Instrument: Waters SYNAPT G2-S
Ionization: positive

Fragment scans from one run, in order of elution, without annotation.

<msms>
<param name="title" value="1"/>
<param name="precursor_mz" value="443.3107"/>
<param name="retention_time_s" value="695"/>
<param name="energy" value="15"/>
<mz_values>133.0850 149.0239 175.0356 184.0105 199.0743 243.7840 255.0198 275.1700 283.2643 286.1330 299.1772 302.9731 324.3240 335.3207 335.6986 341.0178 344.8446 351.0708 376.2401 385.1685 387.2522 387.7813 408.3699 413.0718 416.4865 428.0343 432.0452 443.3104</mz_values>
<intensity_values>5 6 7 4 3 4 5 5 5 5 7 5 7 4 5 4 10 5 4 4 6 4 6 5 5 3 5 100</intensity_values>
</msms>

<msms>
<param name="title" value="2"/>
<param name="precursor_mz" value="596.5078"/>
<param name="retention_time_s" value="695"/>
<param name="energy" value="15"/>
<mz_values>106.9539 134.0823 136.0385 149.1073 227.0167 253.8924 281.0543 292.9477 331.3118 341.0212 341.3681 355.0677 357.1455 370.1184 387.0247 390.9255 401.1376 459.3100 461.2934 473.2978 481.3205 518.6971 528.7010 531.1534 531.7984 561.8699 579.4788 589.2747</mz_values>
<intensity_values>46 29 26 65 21 32 27 100 28 21 37 37 35 25 23 25 22 28 38 22 22 22 41 49 46 22 36 29</intensity_values>
</msms>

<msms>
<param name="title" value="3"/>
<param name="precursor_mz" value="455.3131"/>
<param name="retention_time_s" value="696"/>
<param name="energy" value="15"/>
<mz_values>105.0710 115.0753 137.0109 175.1476 182.8904 184.8877 185.0949 186.2205 221.1107 226.2172 252.8710 300.1590 315.1529 318.1584 322.9781 329.1700 348.2632 357.1410 370.7308 386.0441 389.0912 402.3912 407.9643 412.9881 415.2774 429.9718 437.4760 455.3136</mz_values>
<intensity_values>9 9 7 8 9 15 8 8 7 8 17 6 8 7 7 8 7 10 6 6 8 5 7 6 8 5 5 100</intensity_values>
</msms>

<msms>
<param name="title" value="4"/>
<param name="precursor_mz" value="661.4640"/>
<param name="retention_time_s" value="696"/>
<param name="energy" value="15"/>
<mz_values>109.1012 150.9992 155.1062 251.0459 301.2526 324.9048 327.0717 405.2253 405.2601 439.9789 442.1289 443.0533 476.3362 489.3252 489.3512 489.3622 489.9046 490.3605 495.2569 496.2686 506.8434 531.4384 533.2513 551.3233 588.0500 621.6075 631.3098 661.4665</mz_values>
<intensity_values>4 2 2 2 2 2 2 4 2 3 2 2 2 2 8 4 2 5 2 3 4 2 2 4 3 2 2 100</intensity_values>
</msms>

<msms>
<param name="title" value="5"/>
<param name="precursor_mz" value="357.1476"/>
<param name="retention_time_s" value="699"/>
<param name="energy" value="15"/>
<mz_values>109.0623 119.0849 122.1078 123.1497 145.1012 163.1113 205.0626 227.7647 247.1148 251.2005 254.1505 258.3141 275.0942 276.1550 298.0477 300.1949 304.1810 315.1561 317.2041 327.3423 340.2652 340.3552 357.1490</mz_values>
<intensity_values>21 12 8 21 10 10 11 28 10 11 9 8 12 11 16 12 15 11 22 23 16 9 100</intensity_values>
</msms>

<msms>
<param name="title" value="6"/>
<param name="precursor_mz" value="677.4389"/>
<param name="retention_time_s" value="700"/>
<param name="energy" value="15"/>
<mz_values>158.1841 184.8870 187.0953 237.1333 283.7912 313.0914 322.3120 326.6978 373.1190 373.1253 386.3518 399.8078 408.0787 425.1363 447.3418 453.3560 481.9187 485.1724 493.2500 510.4736 533.7172 559.4636 600.4739 614.1281 630.8759 667.1144 669.9379 677.4373</mz_values>
<intensity_values>2 4 3 3 6 2 3 2 3 2 2 2 2 2 2 2 4 2 2 3 3 3 2 3 2 2 4 100</intensity_values>
</msms>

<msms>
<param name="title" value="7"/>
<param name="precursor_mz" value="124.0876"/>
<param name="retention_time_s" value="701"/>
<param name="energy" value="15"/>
<mz_values>104.0559 105.1049 105.9142 107.9860 108.0644 108.1053 116.8501 124.0889</mz_values>
<intensity_values>48 100 77 27 77 53 31 50</intensity_values>
</msms>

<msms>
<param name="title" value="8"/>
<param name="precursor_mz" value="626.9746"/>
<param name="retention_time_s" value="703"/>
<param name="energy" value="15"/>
<mz_values>115.1125 117.0914 135.0030 216.8361 224.0300 227.1983 229.1420 267.0001 276.1584 281.0547 321.0974 325.1386 355.0684 355.0788 356.0731 356.0876 357.1400 358.1516 416.0394 425.1348 449.3641 461.1078 463.2267 487.2255 497.3844 517.8575 583.4382 625.4220</mz_values>
<intensity_values>23 44 23 22 31 37 34 69 34 46 22 31 100 23 30 29 33 43 26 67 34 33 34 26 26 22 24 23</intensity_values>
</msms>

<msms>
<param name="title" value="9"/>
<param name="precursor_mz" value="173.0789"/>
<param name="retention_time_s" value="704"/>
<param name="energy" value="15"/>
<mz_values>104.0371 107.0512 114.1273 117.0593 117.0672 118.0641 119.0588 130.0573 130.0627 132.0578 132.0828 132.0885 134.0604 142.0687 144.0798 144.0838 157.0750 158.0609 158.0736 158.1005 159.0721 159.0810 160.0817 161.0979 162.0942</mz_values>
<intensity_values>80 61 57 45 34 50 50 23 41 89 50 66 34 100 47 21 48 34 66 45 57 73 36 43 80</intensity_values>
</msms>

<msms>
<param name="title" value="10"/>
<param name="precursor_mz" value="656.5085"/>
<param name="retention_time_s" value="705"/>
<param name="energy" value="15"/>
<mz_values>132.9883 190.0485 208.9823 216.9221 287.8981 313.2803 316.7716 319.7396 329.1670 340.2969 353.2157 357.1452 383.2372 386.7366 402.1841 411.3078 414.2920 437.2397 453.8668 481.3864 495.4423 509.4471 524.4655 567.3747 575.7274 579.8274 614.4195 641.4299</mz_values>
<intensity_values>52 33 42 27 29 37 64 40 33 33 29 51 29 32 33 63 51 27 36 30 69 70 30 38 34 100 30 64</intensity_values>
</msms>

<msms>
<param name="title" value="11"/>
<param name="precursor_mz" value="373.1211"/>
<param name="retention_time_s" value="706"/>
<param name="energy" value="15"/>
<mz_values>102.1176 106.0225 115.9473 130.9156 136.1429 150.8383 156.1007 156.9937 172.1671 185.0178 196.0578 202.8745 206.7827 217.1923 229.9926 234.7808 254.8383 268.3022 277.9632 297.7943 307.6892 322.9707 323.8162 328.3827 339.6690 344.1512 355.9518 364.0473</mz_values>
<intensity_values>42 41 42 42 61 59 75 46 50 46 59 39 54 51 46 43 45 39 49 43 100 43 45 45 51 46 49 58</intensity_values>
</msms>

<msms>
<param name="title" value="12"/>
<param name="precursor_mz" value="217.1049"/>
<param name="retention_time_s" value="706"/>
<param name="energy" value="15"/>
<mz_values>105.0727 107.0602 110.0779 110.0833 112.9950 125.0995 128.0612 135.0575 135.0741 136.0245 136.1149 137.0821 146.0691 146.0962 149.1222 162.0914 162.0997 163.0332 178.1160 186.0694 186.1256 189.0668 192.1111 214.2306 217.1030</mz_values>
<intensity_values>36 41 47 82 33 44 49 36 100 31 40 38 44 44 42 49 51 69 93 87 33 89 36 80 46</intensity_values>
</msms>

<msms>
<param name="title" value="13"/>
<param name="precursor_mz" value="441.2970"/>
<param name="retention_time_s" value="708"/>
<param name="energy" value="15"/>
<mz_values>117.0906 121.1011 184.8904 195.8197 200.8578 200.8639 233.1861 241.1951 300.8162 310.9894 316.1793 327.1126 342.2773 357.1452 358.1501 358.1567 365.8781 365.9653 373.1213 382.8309 384.9499 394.3656 397.3557 399.2164 401.1199 418.0811 423.3806 441.2989</mz_values>
<intensity_values>21 39 18 18 16 34 17 17 27 25 29 18 25 25 100 30 24 26 77 17 24 16 18 18 16 26 29 26</intensity_values>
</msms>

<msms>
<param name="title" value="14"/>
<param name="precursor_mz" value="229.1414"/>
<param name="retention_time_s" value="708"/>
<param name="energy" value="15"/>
<mz_values>109.0627 109.0754 111.0921 115.0533 120.0804 121.0792 136.1023 144.0816 145.0895 148.0819 149.0692 149.0805 157.1034 174.1299 189.1104 197.0950 200.1567 202.0767</mz_values>
<intensity_values>80 55 55 44 40 60 65 95 60 42 38 47 38 100 40 65 40 60</intensity_values>
</msms>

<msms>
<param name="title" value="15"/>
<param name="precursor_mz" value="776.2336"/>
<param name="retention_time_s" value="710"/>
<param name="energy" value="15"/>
<mz_values>115.0955 147.0651 149.0452 207.0301 221.0864 223.0652 266.9979 267.0066 268.0031 281.0518 282.0532 310.0556 324.9857 341.0195 355.0700 356.0694 357.0671 371.1039 372.1054 373.1010 373.1182 387.4589 429.0876 430.0899 445.1179 447.8947 622.2888 688.8750</mz_values>
<intensity_values>12 19 10 23 14 23 50 12 9 100 51 13 14 43 83 38 8 19 11 12 12 8 28 12 24 12 13 10</intensity_values>
</msms>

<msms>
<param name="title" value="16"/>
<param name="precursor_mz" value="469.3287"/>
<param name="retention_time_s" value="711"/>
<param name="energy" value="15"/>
<mz_values>107.0855 111.0790 140.0468 141.0674 159.0814 182.0653 187.1493 226.8942 231.1948 263.1607 268.8494 275.0991 305.1587 322.7574 357.1469 371.1602 376.9820 388.0615 389.0057 399.3054 413.3430 427.1891 429.4822 431.1933 431.3318 431.3546 467.5438 469.3278</mz_values>
<intensity_values>4 6 8 5 4 4 3 4 3 4 4 3 4 4 4 3 4 3 3 8 4 4 6 4 3 4 7 100</intensity_values>
</msms>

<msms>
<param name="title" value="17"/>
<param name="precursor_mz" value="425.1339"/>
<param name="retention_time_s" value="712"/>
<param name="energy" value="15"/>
<mz_values>147.0666 194.9453 250.0387 264.1714 302.1376 311.3015 357.1463 358.1503 396.2889 396.9810</mz_values>
<intensity_values>9 6 8 6 4 9 100 22 6 5</intensity_values>
</msms>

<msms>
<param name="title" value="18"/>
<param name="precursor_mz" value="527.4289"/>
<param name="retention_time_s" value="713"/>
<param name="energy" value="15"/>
<mz_values>117.0900 126.9769 137.0596 158.9692 168.8927 171.1358 192.9845 209.1544 216.8396 281.1202 300.8863 319.1382 343.6729 347.1913 356.3328 357.1462 358.1480 371.1281 373.1222 391.0960 392.3439 419.1321 458.3209 485.3503 485.3630 495.4085 524.2822 527.4286</mz_values>
<intensity_values>4 3 4 4 5 3 4 3 5 11 3 4 6 8 3 4 11 4 11 3 5 4 4 4 4 6 4 100</intensity_values>
</msms>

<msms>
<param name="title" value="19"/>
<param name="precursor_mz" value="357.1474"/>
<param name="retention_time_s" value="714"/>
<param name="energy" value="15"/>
<mz_values>114.0927 128.1705 158.8766 162.8743 165.2123 180.0114 189.0525 193.1908 193.2222 197.2274 209.8186 220.1711 227.2467 234.1349 249.1630 250.7527 251.9673 254.9684 269.3000 302.0698 313.1997 319.7079 320.1760 331.7801 333.9427 337.3012 353.8855 357.1488</mz_values>
<intensity_values>30 24 21 22 24 56 25 20 21 22 21 21 21 25 32 26 22 24 20 23 23 23 27 27 25 28 24 100</intensity_values>
</msms>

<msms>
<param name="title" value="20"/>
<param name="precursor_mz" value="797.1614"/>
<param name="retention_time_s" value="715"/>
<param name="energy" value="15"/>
<mz_values>153.9977 227.2014 228.2045 605.2711 605.5383 632.4597 797.1624</mz_values>
<intensity_values>2 56 7 3 3 3 100</intensity_values>
</msms>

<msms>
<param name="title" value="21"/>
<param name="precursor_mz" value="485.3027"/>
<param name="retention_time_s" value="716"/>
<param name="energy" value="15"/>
<mz_values>135.0028 164.9194 207.0813 216.8384 238.9057 242.2093 284.1662 311.2942 321.1535 334.1897 350.9413 353.0939 357.1467 364.8854 383.9969 396.4271 429.4279</mz_values>
<intensity_values>42 77 57 43 100 57 51 83 74 54 43 51 49 48 51 46 40</intensity_values>
</msms>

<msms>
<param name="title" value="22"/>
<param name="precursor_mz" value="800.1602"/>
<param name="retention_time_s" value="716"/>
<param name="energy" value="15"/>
<mz_values>107.0852 125.0717 131.0505 185.0809 226.9540 266.2839 357.1466 389.0951 439.2077 467.2068 469.1894 480.5523 519.4775 525.9412 532.8096 534.5466 566.1383 587.1967 681.5637 695.8852 708.2072 716.3886 731.0400 742.8995 753.5275 781.1685 798.1577 800.1590</mz_values>
<intensity_values>4 3 2 2 2 2 7 2 4 1 1 4 2 2 2 1 4 1 1 2 4 2 2 1 3 2 2 100</intensity_values>
</msms>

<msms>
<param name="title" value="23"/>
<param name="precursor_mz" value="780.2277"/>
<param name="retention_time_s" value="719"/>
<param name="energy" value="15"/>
<mz_values>149.0453 198.8739 208.0296 225.0474 227.1989 267.0015 270.0069 281.0509 283.0436 284.0490 286.0075 311.2919 341.0122 343.0092 344.0171 346.6580 356.0761 357.0667 357.1489 363.0216 367.1682 401.0722 403.9785 431.0823 504.1061 640.3160 647.4101 679.4695</mz_values>
<intensity_values>39 38 40 46 91 94 38 54 38 78 46 38 100 39 53 35 44 73 60 39 44 40 38 97 73 43 44 41</intensity_values>
</msms>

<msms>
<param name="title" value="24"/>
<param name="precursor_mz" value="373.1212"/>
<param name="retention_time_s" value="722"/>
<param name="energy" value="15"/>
<mz_values>116.0070 132.8859 140.8555 158.2027 166.0861 203.0223 205.2612 205.8504 206.1059 216.0914 237.1276 255.0030 266.0045 266.9929 284.1293 287.9364 291.8771 293.2055 298.2138 312.7106 313.1996 313.8112 327.8808 331.2783 339.6662 356.2905 360.7261 368.6732</mz_values>
<intensity_values>47 85 74 52 55 60 63 53 48 74 81 65 52 69 52 53 50 63 50 53 48 48 84 48 81 100 77 89</intensity_values>
</msms>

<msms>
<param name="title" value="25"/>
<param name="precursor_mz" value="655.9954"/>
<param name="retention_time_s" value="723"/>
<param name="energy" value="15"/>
<mz_values>112.1314 120.0664 142.9401 144.9329 182.9827 265.1110 281.1421 317.2079 326.1439 335.2542 345.2674 351.2681 356.1626 356.8625 357.1477 371.3485 410.8876 422.0369 430.0847 451.0195 519.0510 521.9486 532.3776 571.7263 582.3187 590.8619 618.3255 654.3896</mz_values>
<intensity_values>32 33 34 41 33 41 34 51 34 41 40 47 31 42 100 40 56 34 35 68 51 45 31 31 34 31 34 36</intensity_values>
</msms>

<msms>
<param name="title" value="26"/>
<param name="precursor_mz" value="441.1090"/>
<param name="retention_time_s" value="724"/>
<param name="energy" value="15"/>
<mz_values>107.0852 123.1016 123.1161 142.9376 149.0992 181.1012 184.8883 215.9788 335.6742 339.1851 343.0657 343.8189 348.7404 356.9180 357.1425 358.1457 358.1539 359.1358 359.1513 367.2011 373.1151 373.1258 375.1206 397.4906 400.9882 401.9782 405.7996 425.2936</mz_values>
<intensity_values>30 26 26 25 69 36 29 34 37 29 26 26 40 26 62 84 100 33 26 32 70 55 26 36 29 51 33 40</intensity_values>
</msms>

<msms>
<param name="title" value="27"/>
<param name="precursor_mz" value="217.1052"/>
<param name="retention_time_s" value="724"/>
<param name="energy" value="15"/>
<mz_values>119.0864 120.0835 121.0765 121.0876 123.0531 123.0915 128.0604 133.0758 135.0556 142.0670 143.0577 145.0417 145.0737 145.0864 147.1170 157.0750 170.1013 170.1073 172.1111 176.1193 186.0728 190.0876 203.1053</mz_values>
<intensity_values>35 41 78 43 31 47 43 31 39 47 31 35 57 37 59 69 39 47 33 49 29 100 35</intensity_values>
</msms>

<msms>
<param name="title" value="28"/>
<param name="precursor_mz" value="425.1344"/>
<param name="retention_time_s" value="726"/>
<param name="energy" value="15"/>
<mz_values>176.1824 236.0975 236.9659 255.1051 261.8287 269.1470 271.0721 272.7913 276.2676 277.1147 280.0677 300.7403 325.2863 333.3378 334.2530 341.0208 351.2262 353.7525 357.0228 357.1454 357.1556 358.1467 358.1525 359.1551 380.1585 381.2495 392.2732 420.1799</mz_values>
<intensity_values>10 9 9 9 11 10 9 15 9 16 12 9 11 13 10 10 10 12 9 100 31 24 29 11 10 10 10 12</intensity_values>
</msms>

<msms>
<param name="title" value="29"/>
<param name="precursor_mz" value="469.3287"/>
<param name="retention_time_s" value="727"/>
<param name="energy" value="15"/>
<mz_values>110.0641 132.9663 135.1173 194.1373 196.1088 213.1300 246.1046 259.2792 268.8425 296.0664 330.0877 333.3168 340.0569 345.2541 355.1457 380.6574 392.4044 413.1994 415.1663 416.1733 421.3050 421.4803 429.1875 442.0208 456.1531 458.1882 458.3659 469.3301</mz_values>
<intensity_values>10 12 14 13 11 10 14 10 12 11 10 11 12 16 17 14 13 12 14 14 21 11 11 11 17 21 10 100</intensity_values>
</msms>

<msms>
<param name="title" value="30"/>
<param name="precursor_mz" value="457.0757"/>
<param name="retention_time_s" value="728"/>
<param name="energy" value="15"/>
<mz_values>123.0803 142.9388 143.0192 148.0772 184.8901 184.8954 185.1191 267.0778 321.1456 356.1421 356.9446 357.1493 358.1555 359.0764 372.1275 375.2457 378.0988 389.0964 391.0978 391.1064 394.2859 400.2359</mz_values>
<intensity_values>27 14 33 25 37 19 19 20 14 14 16 100 14 20 20 21 21 31 21 22 21 19</intensity_values>
</msms>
